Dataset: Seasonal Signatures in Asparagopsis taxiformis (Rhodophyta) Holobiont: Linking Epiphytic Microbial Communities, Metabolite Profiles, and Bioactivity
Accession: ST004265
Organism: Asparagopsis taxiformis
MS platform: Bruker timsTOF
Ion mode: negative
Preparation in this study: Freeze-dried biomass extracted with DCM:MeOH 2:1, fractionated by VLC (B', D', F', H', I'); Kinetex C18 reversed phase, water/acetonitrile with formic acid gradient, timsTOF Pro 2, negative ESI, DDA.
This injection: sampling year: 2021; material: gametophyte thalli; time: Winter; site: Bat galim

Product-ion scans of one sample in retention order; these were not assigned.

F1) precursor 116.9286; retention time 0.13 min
peak|MZ|I(rel)
1|116.9291|100

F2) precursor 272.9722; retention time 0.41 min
peak|MZ|I(rel)
1|124.9916|100
2|125.9975|7

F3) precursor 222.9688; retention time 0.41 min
peak|MZ|I(rel)
1|124.9927|100

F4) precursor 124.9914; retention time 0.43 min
peak|MZ|I(rel)
1|106.9807|16
2|124.9914|100

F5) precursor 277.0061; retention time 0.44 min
peak|MZ|I(rel)
1|112.9859|32
2|124.9917|42
3|126.9057|84
4|136.8725|30
5|138.9702|98
6|213.0065|31
7|261.9846|100
8|277.0072|54

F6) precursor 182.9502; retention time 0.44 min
peak|MZ|I(rel)
1|124.9916|100

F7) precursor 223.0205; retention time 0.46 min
peak|MZ|I(rel)
1|141.0166|100
2|142.0191|13

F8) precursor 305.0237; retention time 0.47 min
peak|MZ|I(rel)
1|141.0175|100
2|142.0203|6

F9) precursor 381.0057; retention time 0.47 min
peak|MZ|I(rel)
1|126.9051|100

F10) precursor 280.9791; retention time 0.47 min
peak|MZ|I(rel)
1|116.9730|100
2|117.0188|15
3|118.9699|11
4|126.9058|21
5|140.8717|6
6|141.0175|13

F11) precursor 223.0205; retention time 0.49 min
peak|MZ|I(rel)
1|116.0344|6
2|124.0068|5
3|133.9925|8
4|140.8721|5
5|141.0167|100

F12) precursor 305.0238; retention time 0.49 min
peak|MZ|I(rel)
1|126.9048|7
2|141.0171|100

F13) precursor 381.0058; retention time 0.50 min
peak|MZ|I(rel)
1|126.9051|100

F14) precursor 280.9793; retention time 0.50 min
peak|MZ|I(rel)
1|116.9725|100
2|117.0207|18
3|118.9489|16
4|125.0100|10
5|196.0305|10
6|198.9727|10

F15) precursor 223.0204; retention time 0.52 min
peak|MZ|I(rel)
1|116.0366|7
2|126.9053|8
3|141.0173|100
4|142.0214|13

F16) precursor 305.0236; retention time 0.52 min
peak|MZ|I(rel)
1|116.9711|11
2|126.9056|5
3|141.0164|100
4|142.0201|4

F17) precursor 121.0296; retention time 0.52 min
peak|MZ|I(rel)
1|121.0283|100

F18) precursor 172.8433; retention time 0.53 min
peak|MZ|I(rel)
1|128.8938|100

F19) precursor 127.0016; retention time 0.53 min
peak|MZ|I(rel)
1|126.9051|100
2|126.9875|1

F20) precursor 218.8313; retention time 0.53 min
peak|MZ|I(rel)
1|126.9056|100
2|136.8781|15
3|174.8414|97

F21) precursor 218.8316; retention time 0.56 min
peak|MZ|I(rel)
1|126.9049|67
2|174.8410|100

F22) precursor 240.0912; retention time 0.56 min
peak|MZ|I(rel)
1|124.0044|75
2|124.9905|100
3|151.0320|89
4|208.0662|85
5|240.0913|89

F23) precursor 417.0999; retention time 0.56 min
peak|MZ|I(rel)
1|119.0348|7
2|125.0244|14
3|143.0348|8
4|162.9194|17
5|166.0187|5
6|168.9193|6
7|253.0932|100
8|254.0947|5
9|275.0752|20
10|346.9057|6

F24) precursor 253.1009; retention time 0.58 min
peak|MZ|I(rel)
1|101.0245|100
2|113.0246|64
3|119.0371|72
4|126.9038|40
5|143.0333|34
6|161.0449|62

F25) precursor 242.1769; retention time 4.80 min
peak|MZ|I(rel)
1|225.1520|54
2|242.1753|100

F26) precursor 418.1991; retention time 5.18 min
peak|MZ|I(rel)
1|107.0391|54
2|190.0983|100
3|294.9008|79
4|418.2031|59

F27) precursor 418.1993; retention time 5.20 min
peak|MZ|I(rel)
1|148.0635|41
2|163.0882|100
3|190.0983|76
4|334.8857|36
5|418.1959|71

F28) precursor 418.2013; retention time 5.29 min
peak|MZ|I(rel)
1|148.0654|36
2|163.0871|100
3|190.0990|82
4|252.0906|45
5|418.2052|76

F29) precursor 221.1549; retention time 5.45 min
peak|MZ|I(rel)
1|205.1234|63
2|221.1556|100

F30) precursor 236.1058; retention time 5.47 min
peak|MZ|I(rel)
1|177.0940|100
2|192.1156|94

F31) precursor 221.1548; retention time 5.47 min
peak|MZ|I(rel)
1|205.1251|31
2|221.1560|100

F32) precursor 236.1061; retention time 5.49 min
peak|MZ|I(rel)
1|177.0936|100

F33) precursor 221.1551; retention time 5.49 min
peak|MZ|I(rel)
1|116.9487|29
2|221.1551|100

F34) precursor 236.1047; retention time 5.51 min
peak|MZ|I(rel)
1|192.1132|100

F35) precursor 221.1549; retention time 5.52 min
peak|MZ|I(rel)
1|156.9441|48
2|221.1533|100

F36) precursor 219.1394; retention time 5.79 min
peak|MZ|I(rel)
1|219.1390|100

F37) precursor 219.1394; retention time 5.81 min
peak|MZ|I(rel)
1|219.1391|100

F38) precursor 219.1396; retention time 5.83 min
peak|MZ|I(rel)
1|219.1395|100

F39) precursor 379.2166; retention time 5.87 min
peak|MZ|I(rel)
1|299.2582|30
2|334.8911|16
3|379.2115|100

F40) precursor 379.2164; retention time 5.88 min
peak|MZ|I(rel)
1|272.9088|10
2|299.2574|10
3|299.2649|8
4|379.2155|100

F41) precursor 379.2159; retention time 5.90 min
peak|MZ|I(rel)
1|281.2547|6
2|299.2573|10
3|379.2164|100

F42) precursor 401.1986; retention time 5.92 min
peak|MZ|I(rel)
1|294.9038|100
2|401.1999|99

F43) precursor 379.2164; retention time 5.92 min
peak|MZ|I(rel)
1|299.2534|10
2|299.2618|17
3|379.2177|100

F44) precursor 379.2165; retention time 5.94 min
peak|MZ|I(rel)
1|299.2608|24
2|379.2165|100

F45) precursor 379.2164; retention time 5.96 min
peak|MZ|I(rel)
1|299.2577|15
2|300.2640|9
3|377.2430|6
4|379.2163|100

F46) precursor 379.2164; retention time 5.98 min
peak|MZ|I(rel)
1|209.0907|6
2|294.9062|11
3|299.2622|15
4|379.2143|100

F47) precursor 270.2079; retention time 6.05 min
peak|MZ|I(rel)
1|181.1616|100

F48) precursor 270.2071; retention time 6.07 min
peak|MZ|I(rel)
1|188.9411|100

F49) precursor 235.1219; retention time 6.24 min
peak|MZ|I(rel)
1|177.0919|100
2|216.9160|35
3|218.0960|90
4|235.1223|43

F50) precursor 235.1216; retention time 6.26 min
peak|MZ|I(rel)
1|177.0923|85
2|218.0971|39
3|220.0979|61
4|235.1228|100

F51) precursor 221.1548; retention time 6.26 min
peak|MZ|I(rel)
1|156.9434|20
2|221.1544|100

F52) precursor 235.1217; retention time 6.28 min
peak|MZ|I(rel)
1|136.0520|19
2|177.0931|100
3|178.0950|47
4|218.0943|29
5|235.1196|67

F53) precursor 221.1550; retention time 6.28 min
peak|MZ|I(rel)
1|221.1530|100

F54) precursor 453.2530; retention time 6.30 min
peak|MZ|I(rel)
1|453.2550|100

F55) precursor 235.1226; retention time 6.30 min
peak|MZ|I(rel)
1|177.0938|98
2|235.1221|100

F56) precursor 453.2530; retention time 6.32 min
peak|MZ|I(rel)
1|453.2536|100

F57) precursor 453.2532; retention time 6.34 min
peak|MZ|I(rel)
1|190.9624|12
2|453.2541|100

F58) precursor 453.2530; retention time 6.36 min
peak|MZ|I(rel)
1|349.0335|8
2|453.2537|100

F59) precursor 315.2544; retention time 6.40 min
peak|MZ|I(rel)
1|297.2475|12
2|315.2532|100

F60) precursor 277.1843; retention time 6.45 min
peak|MZ|I(rel)
1|277.1830|100
